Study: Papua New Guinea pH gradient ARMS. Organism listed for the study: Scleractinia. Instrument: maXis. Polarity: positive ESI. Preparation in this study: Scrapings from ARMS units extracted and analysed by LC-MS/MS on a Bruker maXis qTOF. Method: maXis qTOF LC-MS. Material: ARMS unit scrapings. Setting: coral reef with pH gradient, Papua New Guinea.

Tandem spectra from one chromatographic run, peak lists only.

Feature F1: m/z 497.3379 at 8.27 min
102.9887;56 / 127.1089;45 / 136.1192;40 / 158.9614;99 / 159.9610;44 / 181.0901;30 / 200.9513;31 / 213.1610;40 / 220.9425;34 / 221.1200;45 / 222.9943;30 / 226.9511;100 / 246.9187;32 / 301.2189;30 / 345.2397;31 / 359.2838;43 / 361.2557;29 / 365.3032;45 / 369.2354;32 / 371.2542;74 / 372.2456;30 / 412.2985;34 / 413.1920;35 / 437.3344;35 / 441.2136;48 / 449.2552;31 / 494.2902;35 / 495.5875;35

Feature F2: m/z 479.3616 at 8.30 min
105.0734;79 / 107.9715;100 / 143.0694;91 / 167.0865;77 / 189.1564;59 / 209.0838;67 / 212.1367;64 / 215.9948;36 / 217.0520;67 / 270.2858;76 / 275.0873;48 / 291.1529;68 / 326.2389;92 / 329.2421;67 / 342.2363;77 / 369.2930;64 / 377.0397;82 / 392.2814;58 / 411.1881;65 / 411.2446;88 / 412.2946;55 / 416.3496;55 / 419.1971;94 / 419.2827;64 / 437.3055;68 / 477.3585;67 / 477.4011;89 / 477.4454;55

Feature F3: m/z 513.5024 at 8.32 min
95.0861;15 / 97.0697;8 / 97.1011;7 / 109.0989;12 / 111.1143;8 / 123.0380;8 / 125.1262;9 / 138.1278;7 / 139.1119;8 / 140.1537;8 / 150.0606;7 / 163.1444;8 / 166.0536;7 / 173.1522;8 / 176.0264;7 / 215.2083;8 / 219.2208;8 / 221.2310;7 / 235.1378;7 / 239.2346;31 / 240.2354;13 / 257.2448;100 / 258.2464;20 / 259.2558;14 / 275.2584;24 / 276.2563;11 / 307.2097;9 / 511.3391;7

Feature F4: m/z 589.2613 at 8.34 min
101.0589;12 / 191.1017;12 / 200.9510;25 / 247.2063;11 / 295.1915;17 / 301.2186;12 / 313.2024;25 / 322.1283;12 / 483.2213;20 / 489.3288;11 / 494.3604;12 / 501.2181;12 / 505.2746;11 / 506.2727;12 / 507.3136;21 / 508.3078;15 / 512.2010;11 / 527.2125;28 / 528.2000;14 / 530.2432;15 / 533.2487;44 / 535.2088;13 / 538.8153;14 / 543.2449;19 / 545.2368;27 / 555.4385;11 / 587.2278;100 / 587.5356;17

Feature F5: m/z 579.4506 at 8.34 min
95.0821;8 / 96.9228;7 / 109.0990;11 / 131.0861;9 / 135.1132;8 / 149.0944;8 / 158.9606;10 / 159.1217;10 / 168.1401;9 / 173.1236;7 / 181.0819;10 / 215.0333;8 / 231.0815;7 / 255.1037;8 / 279.1287;7 / 293.1595;8 / 301.2086;100 / 302.2121;20 / 303.2184;7 / 320.1454;8 / 329.2578;11 / 334.2166;7 / 367.2949;8 / 413.1993;8 / 424.1743;8 / 461.3235;8 / 540.3317;8 / 577.4775;8

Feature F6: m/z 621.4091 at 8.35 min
115.0379;37 / 178.0923;31 / 220.9365;38 / 221.0134;31 / 226.9525;36 / 261.1921;27 / 263.1191;33 / 272.0948;33 / 311.1857;29 / 322.2072;37 / 325.1863;34 / 327.1932;38 / 377.2327;31 / 385.1829;34 / 403.2639;31 / 422.2217;35 / 442.1630;27 / 465.2821;34 / 467.2503;33 / 529.3338;100 / 530.3322;86 / 545.3957;29 / 551.3845;32 / 552.7640;45 / 553.1693;36 / 556.1522;28 / 581.2863;32 / 619.5435;30

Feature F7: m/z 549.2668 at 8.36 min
157.1018;24 / 188.1476;26 / 189.1289;30 / 200.9597;31 / 240.1019;24 / 263.0158;26 / 272.0915;43 / 278.8863;25 / 309.0722;27 / 325.2078;26 / 369.2010;26 / 376.6763;28 / 462.3717;26 / 476.2202;96 / 477.0756;29 / 477.2228;40 / 477.2755;45 / 478.7767;30 / 489.2411;24 / 503.2428;100 / 504.2431;90 / 505.2410;28 / 521.2553;78 / 522.2497;27 / 523.2596;34 / 533.3323;25 / 534.2244;25 / 535.2415;29

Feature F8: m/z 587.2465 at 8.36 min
107.0820;63 / 109.0973;72 / 132.0884;93 / 150.1315;89 / 160.1246;63 / 161.0603;67 / 162.9525;63 / 164.9401;81 / 171.1133;74 / 197.1299;67 / 208.1265;90 / 217.1252;100 / 228.9657;64 / 243.9411;74 / 245.2016;69 / 265.1828;63 / 269.1090;86 / 302.2214;63 / 321.1328;64 / 329.2493;85 / 367.2838;67 / 368.0775;67 / 453.1234;72 / 496.1989;63 / 507.2596;67 / 510.2350;65 / 514.3025;63 / 572.3148;69

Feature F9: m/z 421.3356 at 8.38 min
135.0067;12 / 145.0948;15 / 152.0492;10 / 158.9555;14 / 163.1530;8 / 200.9537;13 / 296.1760;10 / 297.2456;14 / 303.1385;13 / 306.2256;16 / 310.6623;16 / 313.2142;14 / 321.2393;9 / 331.2105;10 / 337.2623;29 / 339.1096;10 / 348.2759;13 / 349.2713;11 / 350.0780;9 / 351.2072;11 / 353.2391;11 / 357.0648;8 / 363.2476;10 / 373.2189;11 / 375.2132;11 / 379.3148;100 / 380.3129;31 / 381.3251;11

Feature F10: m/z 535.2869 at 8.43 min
121.1030;53 / 129.9855;38 / 136.0446;41 / 143.1047;40 / 165.0881;56 / 184.8829;38 / 188.0653;44 / 194.1177;43 / 253.0541;51 / 262.9210;59 / 279.0785;42 / 292.0426;52 / 329.2213;38 / 397.2191;38 / 397.3263;56 / 405.2519;43 / 417.2831;40 / 422.7854;47 / 465.2855;42 / 507.2533;58 / 507.2908;48 / 515.2545;48 / 517.2575;53 / 518.2296;42 / 532.4354;40 / 533.2521;100 / 533.3278;53 / 533.4429;49

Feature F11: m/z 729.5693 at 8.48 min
239.9637;70 / 274.2005;63 / 319.2176;64 / 320.8910;100 / 363.2793;72 / 371.1765;73 / 373.2472;89 / 375.1337;69 / 381.3032;67 / 388.8798;97 / 389.2410;100 / 404.9172;94 / 414.2454;63 / 425.0820;66 / 451.8755;64 / 493.2607;78 / 501.2178;72 / 524.4999;63 / 525.1609;70 / 526.1785;69 / 527.1833;95 / 613.3485;66 / 636.7932;70 / 640.3942;86 / 696.6560;77 / 714.8166;72 / 725.4606;91 / 726.5331;72

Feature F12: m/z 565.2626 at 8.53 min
158.9596;35 / 174.0568;30 / 208.2121;28 / 215.1760;30 / 226.9506;84 / 238.2239;28 / 261.1755;31 / 272.9254;32 / 289.9274;26 / 340.3522;79 / 344.0898;28 / 382.1647;32 / 429.3169;26 / 473.1745;34 / 479.2766;26 / 488.2061;34 / 492.1982;54 / 503.2426;100 / 504.2407;32 / 519.2418;30 / 520.2626;33 / 520.3217;26 / 521.2545;40 / 522.2585;89 / 525.2589;33 / 537.2401;28 / 550.5504;29 / 563.3687;33

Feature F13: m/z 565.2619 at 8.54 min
144.0942;22 / 154.1667;19 / 158.9601;22 / 185.1398;21 / 211.1080;16 / 215.1757;22 / 226.0322;20 / 226.9445;100 / 228.2247;19 / 233.1488;19 / 238.1100;21 / 297.1798;16 / 365.2866;17 / 376.2347;17 / 488.0956;16 / 490.2235;18 / 492.2021;16 / 499.2964;19 / 503.2451;34 / 521.2632;25 / 522.2428;16 / 550.5640;16 / 562.3864;18 / 562.4572;19 / 562.5280;19 / 563.2388;17 / 563.3842;18 / 563.4299;20

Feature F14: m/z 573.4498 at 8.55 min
158.9652;66 / 173.0707;65 / 201.0464;51 / 216.9309;40 / 235.1282;64 / 258.1510;37 / 271.1951;36 / 293.1519;40 / 300.2032;76 / 301.2031;59 / 301.9367;66 / 305.2414;51 / 310.9283;47 / 315.2280;41 / 328.2501;50 / 351.1879;48 / 393.2935;45 / 403.3185;43 / 484.3172;41 / 498.1897;56 / 507.3018;45 / 507.3691;37 / 514.4767;38 / 524.2462;67 / 540.3668;55 / 545.2079;51 / 570.3685;90 / 571.3987;100

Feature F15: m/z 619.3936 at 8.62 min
151.1234;100 / 158.9602;94 / 217.9415;63 / 226.9500;82 / 236.1437;67 / 240.0499;70 / 245.1148;73 / 257.1843;72 / 276.9027;64 / 288.9399;67 / 311.2423;82 / 321.1866;88 / 333.1848;72 / 336.9315;66 / 353.2402;63 / 354.1273;63 / 430.9035;57 / 456.8599;72 / 460.2694;81 / 474.4847;67 / 494.3882;85 / 509.0721;67 / 540.8698;73 / 551.3293;69 / 553.3640;61 / 616.3979;82 / 617.3775;61 / 617.4395;70

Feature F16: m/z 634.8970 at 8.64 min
158.9579;16 / 219.1088;10 / 219.2119;14 / 226.9498;100 / 227.9486;14 / 251.0825;13 / 256.1281;11 / 264.2660;9 / 265.2731;10 / 288.9082;10 / 295.2347;9 / 297.1837;10 / 315.1377;12 / 320.8648;12 / 329.0950;10 / 333.2709;11 / 362.9275;10 / 364.9222;9 / 399.2726;12 / 408.8739;10 / 411.8936;10 / 458.8770;10 / 499.1684;12 / 520.2538;9 / 565.3127;10 / 574.3486;11 / 632.3588;10 / 632.5015;10

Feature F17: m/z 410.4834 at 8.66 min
123.8427;27 / 129.0636;48 / 133.0620;88 / 135.1223;76 / 154.9958;75 / 162.1351;84 / 166.0227;82 / 170.9879;66 / 175.1166;93 / 177.1583;85 / 189.0896;100 / 189.1257;63 / 214.2486;90 / 215.0359;72 / 215.1001;63 / 242.2722;58 / 251.1612;40 / 270.3178;69 / 353.2426;48 / 391.3427;93 / 408.3065;27 / 408.3990;61

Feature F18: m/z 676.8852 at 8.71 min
161.0834;38 / 165.0862;33 / 200.9491;100 / 223.1791;25 / 226.9537;40 / 242.9232;27 / 284.1864;25 / 323.2662;27 / 329.1576;28 / 336.9244;68 / 337.2735;41 / 353.9028;46 / 404.9075;61 / 411.4713;25 / 417.3174;33 / 467.3116;26 / 469.8835;27 / 472.9045;56 / 473.8436;37 / 539.3113;26 / 540.8878;51 / 542.2993;27 / 556.8342;31 / 617.3325;28 / 621.3939;25 / 641.6084;32 / 673.6364;30 / 674.9751;28

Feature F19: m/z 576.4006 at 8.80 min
218.9234;66 / 226.9477;54 / 239.9598;53 / 265.9641;51 / 275.1495;75 / 295.2247;75 / 301.2082;65 / 303.1629;62 / 307.9463;66 / 310.1891;62 / 314.2790;59 / 336.9216;61 / 340.1880;55 / 341.1946;64 / 352.9065;80 / 353.2318;58 / 371.1573;61 / 377.3019;51 / 422.2458;64 / 423.2361;79 / 505.8741;77 / 507.0611;90 / 511.3454;53 / 524.3386;50 / 573.8865;64 / 574.2727;56 / 574.4601;79 / 574.5064;100

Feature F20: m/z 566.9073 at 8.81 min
90.9726;10 / 149.0992;10 / 158.9616;26 / 181.0926;17 / 184.0695;11 / 207.1140;13 / 209.1353;12 / 217.1924;10 / 226.9494;100 / 312.2465;13 / 315.1476;13 / 336.9315;12 / 340.3516;25 / 358.3635;12 / 363.2553;12 / 368.8871;10 / 391.2644;12 / 434.2096;13 / 434.3506;11 / 442.2755;11 / 463.3389;10 / 504.7155;10 / 507.2986;13 / 512.4351;11 / 547.5073;11 / 550.5721;12 / 551.5522;17 / 564.4285;11

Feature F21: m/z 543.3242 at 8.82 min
135.1129;10 / 158.9653;10 / 184.8909;9 / 198.0693;12 / 200.9493;27 / 226.8889;11 / 226.9488;21 / 235.1192;9 / 265.1658;10 / 270.9724;9 / 273.1421;18 / 274.1536;11 / 290.2798;10 / 291.1518;17 / 292.1621;11 / 293.1481;100 / 294.1461;33 / 295.1557;24 / 320.8563;19 / 342.2438;12 / 360.3246;9 / 377.2122;11 / 391.2573;10 / 405.2515;9 / 409.2517;9 / 427.3272;9 / 431.2404;9 / 481.3393;11

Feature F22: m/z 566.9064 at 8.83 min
90.9802;10 / 115.0440;9 / 116.9903;12 / 117.0635;11 / 133.0975;12 / 158.9621;28 / 165.0879;10 / 166.0918;11 / 169.0933;9 / 171.1206;9 / 223.1452;11 / 224.1542;11 / 226.9496;100 / 241.1570;10 / 248.1516;10 / 275.1820;13 / 299.1869;9 / 308.2322;10 / 313.2278;9 / 323.1750;9 / 325.1712;10 / 330.9131;12 / 377.2586;9 / 380.2138;12 / 412.2405;12 / 525.3817;17 / 565.2769;11 / 565.3563;15

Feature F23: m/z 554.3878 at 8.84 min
109.0990;56 / 121.0940;58 / 123.1172;43 / 137.0933;52 / 177.1633;39 / 203.1797;52 / 205.1543;49 / 228.1796;42 / 267.1267;41 / 267.2178;44 / 278.2475;48 / 285.0006;38 / 319.2395;40 / 328.1419;45 / 333.2557;49 / 334.2615;48 / 352.8943;39 / 357.2408;40 / 419.2157;42 / 459.3582;39 / 460.3553;100 / 513.2856;44 / 531.8239;56 / 551.4198;67 / 551.4760;48 / 551.6100;40 / 552.3690;46 / 552.4205;47

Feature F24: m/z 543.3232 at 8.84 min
107.9690;13 / 133.0825;13 / 158.9626;14 / 167.0909;11 / 173.1309;18 / 200.9507;66 / 202.9472;15 / 216.9279;13 / 226.9487;14 / 273.0203;20 / 273.1420;13 / 291.1479;40 / 292.1305;16 / 293.1485;100 / 294.1598;26 / 301.2143;13 / 308.1202;12 / 336.9280;11 / 341.2426;49 / 342.2348;14 / 378.9263;14 / 387.1839;12 / 407.2931;14 / 473.4120;23 / 474.3088;15 / 505.2195;12 / 526.4083;14 / 541.4039;13

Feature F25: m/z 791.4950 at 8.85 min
45.9911;29 / 141.1589;33 / 158.9601;32 / 226.9483;100 / 311.9258;29 / 314.0242;35 / 391.2477;29 / 395.3168;52 / 439.1742;36 / 446.9114;34 / 447.3196;31 / 451.2146;68 / 452.2072;31 / 453.4523;35 / 477.2129;34 / 487.3263;33 / 489.2484;67 / 540.8762;29 / 543.3042;29 / 573.1748;35 / 587.2126;30 / 602.8718;29 / 608.8675;31 / 663.4286;30 / 721.3507;27 / 728.5042;29 / 729.5466;29 / 789.4667;28

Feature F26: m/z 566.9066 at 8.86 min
124.1195;13 / 131.0779;14 / 147.1128;14 / 158.9616;59 / 183.1198;11 / 198.1308;12 / 200.1444;12 / 219.1761;11 / 223.1659;13 / 226.9497;100 / 227.9482;15 / 236.1761;18 / 245.1322;12 / 250.1588;13 / 282.1886;15 / 294.9262;14 / 371.2637;13 / 422.2938;16 / 426.2168;13 / 454.3300;11 / 507.3376;12 / 507.3869;12 / 511.2496;13 / 532.3567;12 / 532.8519;37 / 533.8636;11 / 564.4224;16 / 565.3748;12

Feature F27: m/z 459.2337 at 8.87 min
107.9674;10 / 112.0134;23 / 112.9683;12 / 113.0203;29 / 137.0566;14 / 153.0481;16 / 167.0645;28 / 168.0693;10 / 182.0824;10 / 195.0984;17 / 202.9449;11 / 209.1118;100 / 210.1169;25 / 224.1377;35 / 225.0891;55 / 225.1363;11 / 226.0976;17 / 227.1270;29 / 234.9683;40 / 235.9569;11 / 259.0795;23 / 282.8755;10 / 287.0752;10 / 347.0925;43 / 348.0946;13 / 349.0857;10 / 393.3029;11 / 459.2271;24

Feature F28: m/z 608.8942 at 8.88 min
133.9868;10 / 165.1626;14 / 181.0179;11 / 200.9510;100 / 201.9541;11 / 202.9594;20 / 212.0699;12 / 216.0972;10 / 221.9762;9 / 226.9479;23 / 244.9805;9 / 250.2449;13 / 251.1272;9 / 293.1578;11 / 297.2530;13 / 299.8803;12 / 301.9240;10 / 305.2113;10 / 325.2798;11 / 336.9286;11 / 382.2046;11 / 389.1931;10 / 397.1963;12 / 413.2609;11 / 541.2579;10 / 543.3157;15 / 570.3884;11 / 607.3342;10

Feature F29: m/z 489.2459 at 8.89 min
113.0197;31 / 125.0236;17 / 151.1055;20 / 164.0385;13 / 168.0762;28 / 179.1016;26 / 203.9094;19 / 209.1128;84 / 210.1133;17 / 212.0864;17 / 221.1221;13 / 224.1360;100 / 225.1380;13 / 227.1224;31 / 255.1042;24 / 256.1099;18 / 256.1371;21 / 264.9787;22 / 288.0860;15 / 288.0989;13 / 317.0857;21 / 355.3023;13 / 377.0989;17 / 378.1479;17 / 403.3223;14 / 416.2056;13 / 487.3218;16 / 487.3526;13

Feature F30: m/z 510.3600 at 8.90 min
134.0577;60 / 200.9561;63 / 226.9500;82 / 233.1547;73 / 240.9621;62 / 257.1286;70 / 262.1634;57 / 265.1396;81 / 265.9524;77 / 279.1478;71 / 287.0065;65 / 306.8812;75 / 324.1809;71 / 354.8598;66 / 404.9307;71 / 441.1198;72 / 443.9919;56 / 444.3149;56 / 449.2831;63 / 465.3017;58 / 469.3187;100 / 470.3110;67 / 492.5596;71 / 499.7989;71 / 508.2973;63 / 508.3391;81 / 508.4678;58 / 508.5441;58
